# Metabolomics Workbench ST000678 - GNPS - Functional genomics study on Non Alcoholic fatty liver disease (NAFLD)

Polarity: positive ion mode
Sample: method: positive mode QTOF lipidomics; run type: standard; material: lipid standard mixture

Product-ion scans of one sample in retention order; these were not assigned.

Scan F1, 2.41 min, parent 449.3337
strong (>30%): 59.063 449.336
weak (<5%): 88.112 171.103 171.115 171.152 301.143 305.241 327.004 343.232 388.987 389.035 389.164 389.177 404.962 414.292 432.250 432.258

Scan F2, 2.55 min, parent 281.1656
strong (>30%): 149.022 150.025 151.028 281.168
medium (5-30%): 205.088 206.088 207.094
weak (<5%): 69.049 93.035 121.029 121.034 122.035 123.028 123.038 150.109

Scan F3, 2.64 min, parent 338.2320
strong (>30%): 59.063
medium (5-30%): 60.065 60.082 255.148 277.969 279.094 279.160 321.251
weak (<5%): 84.079 88.114 101.065 149.023 205.082 278.049 296.197 296.965 303.187 321.213

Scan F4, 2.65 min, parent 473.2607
strong (>30%): 473.265
medium (5-30%): 59.063 371.046
weak (<5%): 88.111 88.115 123.076 128.950 260.874 267.935 295.193 301.135 306.893 308.960 369.053 410.957 413.092 413.259 456.382

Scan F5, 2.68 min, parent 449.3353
strong (>30%): 59.063 449.336
medium (5-30%): 344.994
weak (<5%): 88.110 326.945 389.025

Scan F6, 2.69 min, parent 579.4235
strong (>30%): 301.140 579.425
medium (5-30%): 570.916
weak (<5%): 89.058 133.087 177.112 221.136 458.789

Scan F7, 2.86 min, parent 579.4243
strong (>30%): 301.140
medium (5-30%): 579.424
weak (<5%): 570.908

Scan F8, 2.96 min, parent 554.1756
strong (>30%): 355.069 371.100 554.174
medium (5-30%): 207.032 223.063 266.999 281.050 297.082 537.150
weak (<5%): 73.048 341.018 429.085 445.122 503.109 519.141

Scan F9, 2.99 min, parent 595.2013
strong (>30%): 595.198
medium (5-30%): 59.063
weak (<5%): 317.101 317.122 470.920 534.934 535.101 535.123 551.051

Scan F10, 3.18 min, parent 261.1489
strong (>30%): 98.974 99.978 141.000 200.020 201.053 261.146
medium (5-30%): 98.984 140.001 159.028 159.036 159.995 201.033

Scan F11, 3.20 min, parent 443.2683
strong (>30%): 309.207 443.264
medium (5-30%): 323.225 383.248
weak (<5%): 173.010 191.024 301.140 327.226 383.278 408.255

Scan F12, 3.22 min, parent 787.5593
strong (>30%): 443.265 787.556
medium (5-30%): 309.208 383.247 653.506 727.535
weak (<5%): 401.254 475.299 635.488

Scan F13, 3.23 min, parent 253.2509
strong (>30%): 169.114 170.081 211.159 236.172
medium (5-30%): 55.060 57.073 71.089 85.099 97.098 126.053 127.085 141.059 152.095 169.093 210.157 223.118

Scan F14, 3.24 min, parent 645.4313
strong (>30%): 301.140
medium (5-30%): 367.280 645.430
weak (<5%): 300.192

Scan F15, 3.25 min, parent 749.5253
strong (>30%): 465.250 689.498 749.520
medium (5-30%): 391.219 615.462 629.472
weak (<5%): 213.006 367.293 405.210 405.229 405.344 437.250 437.260 689.569 747.103

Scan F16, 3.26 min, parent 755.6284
strong (>30%): 755.628
medium (5-30%): 329.250 411.248
weak (<5%): 59.063 365.157 367.286 367.299 392.281 471.184 665.476 675.529 695.483 695.523 696.431 696.492 711.496 738.483 738.567

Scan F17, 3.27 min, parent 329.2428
strong (>30%): 98.984 174.992 250.995
medium (5-30%): 59.065 93.072 107.091 133.102 138.060 175.006 251.006

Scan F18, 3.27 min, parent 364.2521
strong (>30%): 323.220 329.293 347.306
medium (5-30%): 150.033 234.969 253.244 273.260 347.325
weak (<5%): 57.076 71.086 86.070 88.112 147.065 255.260 322.994 323.245

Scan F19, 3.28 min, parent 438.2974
strong (>30%): 169.025 378.128 421.267 438.298
medium (5-30%): 113.001 169.044 218.056 397.274 397.303 403.266 421.299 421.325
weak (<5%): 173.037 239.148

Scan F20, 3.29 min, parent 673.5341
strong (>30%): 329.243 394.300 673.533
medium (5-30%): 301.142 303.150 367.283 393.288 395.280 395.310 613.497 638.470
weak (<5%): 302.141 367.248 381.225 393.308 395.332 613.148 631.510

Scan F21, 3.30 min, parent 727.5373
strong (>30%): 443.265 667.509
medium (5-30%): 309.210 668.538 727.528
weak (<5%): 59.060 323.217 323.230 383.254 413.273 665.223 669.483 685.528

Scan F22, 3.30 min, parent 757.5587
strong (>30%): 413.266
medium (5-30%): 367.229
weak (<5%): 59.060 367.159 398.312

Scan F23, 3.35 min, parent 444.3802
strong (>30%): 444.382
medium (5-30%): 59.063 74.098 185.118 301.148 309.210 310.214 324.221 427.376
weak (<5%): 302.137 323.221 340.008 383.255 384.254 409.262 426.271 427.218 427.317

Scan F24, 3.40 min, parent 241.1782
strong (>30%): 98.976 140.002
medium (5-30%): 158.997 159.032 180.978 181.027 200.023 200.053 200.061
weak (<5%): 54.988 71.958 114.922 140.041 140.077 165.075 180.901 198.125 224.116

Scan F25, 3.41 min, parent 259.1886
strong (>30%): 98.974 158.010
medium (5-30%): 59.062 129.055 199.037 214.993 242.137 242.215
weak (<5%): 100.042 116.033 140.000 159.031 175.134 176.025 198.890 203.126 217.159 218.070

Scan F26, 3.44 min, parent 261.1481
strong (>30%): 59.064 98.976 99.982 140.003 141.004 159.032 160.037
medium (5-30%): 111.083 158.995 159.965 160.001 160.020 200.056 219.058

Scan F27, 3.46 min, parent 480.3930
strong (>30%): 88.112 89.117 480.400
medium (5-30%): 167.993 462.253 463.119 463.401
weak (<5%): 89.060 89.075 90.066 90.121 281.052 392.303 420.206 445.354 463.368

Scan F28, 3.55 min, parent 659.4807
strong (>30%): 659.480
medium (5-30%): 301.139 650.971
weak (<5%): 89.060 133.090 177.113 381.310 413.267 599.178 599.195 615.226 642.431

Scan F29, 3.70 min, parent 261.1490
strong (>30%): 98.975 141.006 158.996 201.021
medium (5-30%): 99.985 139.999 141.031 152.103 159.035 159.999 160.034 219.117 220.089
weak (<5%): 99.976 141.042 168.076

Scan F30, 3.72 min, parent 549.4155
strong (>30%): 540.902 549.412
medium (5-30%): 177.111 317.103 489.254
weak (<5%): 89.062 133.086 204.981 221.137 243.158 309.187 377.122 385.365 406.253 414.766 489.223 532.392 547.332

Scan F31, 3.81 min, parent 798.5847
strong (>30%): 391.284
medium (5-30%): 149.023 167.034 279.159 798.586
weak (<5%): 113.133 261.149 408.309

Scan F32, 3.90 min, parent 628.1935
strong (>30%): 355.070 371.101 628.191
medium (5-30%): 207.031 223.063 266.999 281.051 297.082 341.017 429.088 445.119 593.155 611.167
weak (<5%): 73.049 147.065 149.043 241.073 389.113

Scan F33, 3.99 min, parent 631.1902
strong (>30%): 372.102 373.099 374.100 631.191
medium (5-30%): 223.065 224.064 225.060 355.068 356.071 357.069 358.068 371.101 432.089 446.119 447.117 448.118 596.157 614.166

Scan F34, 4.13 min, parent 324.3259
strong (>30%): 324.325
medium (5-30%): 149.022 205.086 279.157
weak (<5%): 86.096 88.113 115.076 223.109 240.122 241.127 282.176 289.156 306.265 307.162 307.254

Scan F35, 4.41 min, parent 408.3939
strong (>30%): 149.022 391.283
medium (5-30%): 167.033 279.159
weak (<5%): 57.073 71.087 113.134 261.147 408.397

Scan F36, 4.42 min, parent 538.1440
strong (>30%): 207.032 223.062 281.050 521.113 538.144
medium (5-30%): 297.081 299.060 415.036 503.103
weak (<5%): 147.066 190.997 225.038 266.987 326.968 503.126

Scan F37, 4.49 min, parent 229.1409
strong (>30%): 127.051 127.091 128.086 187.144 211.134 212.094 229.138
medium (5-30%): 59.071 85.043 128.962 141.098 161.070 168.979 187.105 187.118 187.919 197.085 211.105

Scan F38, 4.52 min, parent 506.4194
strong (>30%): 88.113 506.419
medium (5-30%): 116.106 116.142 377.182 489.305
weak (<5%): 59.063 88.075 116.074 157.120 207.077 314.001 360.319 377.201 433.250 453.194 471.222 487.774

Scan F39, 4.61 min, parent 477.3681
strong (>30%): 59.063 477.368
medium (5-30%): 460.284
weak (<5%): 86.071 88.114 149.020 301.142 391.273 436.304

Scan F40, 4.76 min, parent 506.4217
strong (>30%): 88.113 506.421
medium (5-30%): 116.146 489.309
weak (<5%): 59.058 88.074 200.932 301.141 321.129 377.195 433.239 433.269 465.186 471.220 471.237 471.292 497.892

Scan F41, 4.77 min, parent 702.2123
strong (>30%): 355.070 371.101 429.088 445.118 702.212
medium (5-30%): 223.062 266.997 281.051 297.082 341.017 667.171
weak (<5%): 207.032 315.092 463.130 503.107 519.140 651.145 685.185

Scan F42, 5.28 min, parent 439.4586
strong (>30%): 88.113 352.359 439.459
medium (5-30%): 379.131 398.290
weak (<5%): 59.062 379.291

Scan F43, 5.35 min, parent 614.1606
strong (>30%): 281.052 283.048 357.070 614.161
medium (5-30%): 207.034 223.066 225.064 266.998 282.051 297.081 298.081 299.079 335.125 355.067 356.067 597.133
weak (<5%): 209.028 336.129

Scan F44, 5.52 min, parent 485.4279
strong (>30%): 485.428
medium (5-30%): 59.062 324.237 467.440 468.393
weak (<5%): 59.083 301.137 425.323 426.339

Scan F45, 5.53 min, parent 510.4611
strong (>30%): 469.332 510.460
medium (5-30%): 59.063 469.354 493.403
weak (<5%): 119.025 133.085 195.104 301.143 391.289 493.257

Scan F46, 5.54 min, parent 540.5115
strong (>30%): 540.504
medium (5-30%): 59.065 88.114 191.104 271.100 505.413 523.401 523.420
weak (<5%): 60.066 149.093 165.094 189.094 191.116 211.101 253.099 253.114 271.122 480.202

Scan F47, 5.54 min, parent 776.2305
strong (>30%): 355.069 371.101 776.230
medium (5-30%): 223.062 266.999 281.050 297.081 341.017 429.088 445.119 503.106 519.138 741.193
weak (<5%): 147.064 207.032 221.084 389.111 415.035

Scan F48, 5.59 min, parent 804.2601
strong (>30%): 413.266 414.269 804.262
weak (<5%): 184.072 301.143 542.131 744.459 786.010

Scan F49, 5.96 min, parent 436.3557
strong (>30%): 149.022 377.128 391.281
medium (5-30%): 167.031 261.151 279.158 419.320
weak (<5%): 57.071 71.087 127.148 151.040 217.055 261.046 263.055 326.347 395.087 419.346 419.394

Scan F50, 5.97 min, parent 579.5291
strong (>30%): 301.140
medium (5-30%): 579.532

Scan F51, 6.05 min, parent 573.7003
strong (>30%): 573.700
weak (<5%): 125.110 207.181 279.158

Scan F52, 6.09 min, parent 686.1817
strong (>30%): 355.069 371.100 686.180
medium (5-30%): 223.062 266.998 281.050 297.082 391.282 429.088
weak (<5%): 149.023 205.084 207.031 279.159 341.018 373.081 447.093 669.155 683.991

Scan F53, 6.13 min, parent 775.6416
strong (>30%): 717.588
medium (5-30%): 184.073 775.643

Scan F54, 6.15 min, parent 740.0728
strong (>30%): 556.501 680.496 681.501
medium (5-30%): 557.508 740.070
weak (<5%): 146.982

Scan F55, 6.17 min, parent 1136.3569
strong (>30%): 739.565 1136.349
medium (5-30%): 680.500 740.575 1106.358
weak (<5%): 556.487 557.514 680.478 680.527 681.484 681.512 741.571 756.562 879.534 1076.855 1105.837 1106.835 1134.698

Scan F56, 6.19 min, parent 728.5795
strong (>30%): 717.589 728.576
medium (5-30%): 184.074 556.494 556.515 680.497
weak (<5%): 516.522 534.540 699.566 718.592

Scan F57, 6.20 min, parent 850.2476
strong (>30%): 355.070 371.101 850.251
medium (5-30%): 281.051 341.018 429.088 445.120 503.104 815.212
weak (<5%): 207.032 221.085 223.064 266.999 297.083 389.113 415.037 519.139 577.128

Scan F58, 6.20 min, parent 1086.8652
strong (>30%): 717.581 717.611 739.572 1086.873
medium (5-30%): 184.072 556.525 680.500 740.563 740.590
weak (<5%): 556.496 681.506 718.589 718.643

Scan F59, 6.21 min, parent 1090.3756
strong (>30%): 680.506 723.586 724.620 739.567 740.573 1090.382
medium (5-30%): 557.494 681.500 739.609 740.545 741.573 965.640 1030.534 1070.328
weak (<5%): 556.510 724.571

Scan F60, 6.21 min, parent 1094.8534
strong (>30%): 1094.854
medium (5-30%): 736.560 739.567 739.594
weak (<5%): 680.515 737.060 740.579 741.552 755.542 755.586 1003.059 1039.364 1074.923

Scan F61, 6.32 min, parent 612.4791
strong (>30%): 539.392 612.484
medium (5-30%): 223.095 225.111 251.092 269.100 477.396 500.229 521.382
weak (<5%): 205.086 207.099 287.109 355.075 444.181 487.044 556.292 556.307 556.429

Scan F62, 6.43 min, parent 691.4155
strong (>30%): 413.263
medium (5-30%): 301.140 691.417
weak (<5%): 88.111

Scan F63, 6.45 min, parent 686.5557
strong (>30%): 149.023 279.157 391.284 523.471 686.553
medium (5-30%): 167.035 185.082 205.085 413.288 427.305 441.317 537.488
weak (<5%): 113.134 261.151 285.244 651.502 669.420 669.507

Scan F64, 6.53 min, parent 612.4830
strong (>30%): 539.397 612.480
medium (5-30%): 183.136 223.097 251.091 269.100 457.011 465.393 477.389 487.066 521.393 549.440 549.461 556.294 577.434 577.463 595.305 595.441

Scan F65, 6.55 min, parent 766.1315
strong (>30%): 580.535 581.536
medium (5-30%): 579.528 579.552
weak (<5%): 254.255 327.280 328.294 340.295 494.267

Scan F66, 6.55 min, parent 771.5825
strong (>30%): 580.537 581.541 582.543 771.575
medium (5-30%): 754.547
weak (<5%): 329.287 413.272 579.521 579.540 754.591 754.602

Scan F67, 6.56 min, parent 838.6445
strong (>30%): 88.112 283.266 579.525 580.541 761.472 773.531 778.556 821.447
medium (5-30%): 481.268 821.368

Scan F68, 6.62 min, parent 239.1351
strong (>30%): 102.092 163.071 163.078 195.114
medium (5-30%): 59.052 77.042 105.037 154.102

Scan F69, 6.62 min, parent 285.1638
strong (>30%): 181.011 285.167
medium (5-30%): 142.084 155.030 155.045 165.008 267.197 268.128
weak (<5%): 184.093

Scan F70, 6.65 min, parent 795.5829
strong (>30%): 579.535 778.552
weak (<5%): 198.974 503.289 525.277 578.672 700.261 778.613

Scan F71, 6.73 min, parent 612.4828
strong (>30%): 549.454 612.481
medium (5-30%): 139.040 183.136 195.100 223.093 279.157 465.400 500.255 567.470 577.451 595.450
weak (<5%): 269.107 477.411 487.060 533.455 556.320 577.479

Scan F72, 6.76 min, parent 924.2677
strong (>30%): 371.101 924.267
medium (5-30%): 281.051 341.017 355.070 429.088 445.119 889.231
weak (<5%): 221.084 223.063 266.999 297.081 415.038 503.105 519.137 577.125 651.143 873.196

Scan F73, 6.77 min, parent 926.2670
strong (>30%): 926.267
medium (5-30%): 355.069 356.071 357.068 371.101 372.102 373.099 429.088 430.089 431.087 445.120 447.118 891.231
weak (<5%): 281.049 341.016 342.018 343.016 446.121

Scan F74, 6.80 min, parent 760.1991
strong (>30%): 371.101 760.203
medium (5-30%): 223.064 281.052 355.069 429.086
weak (<5%): 207.031 266.996 297.076 341.018 353.937 357.066 373.086 445.115 445.137
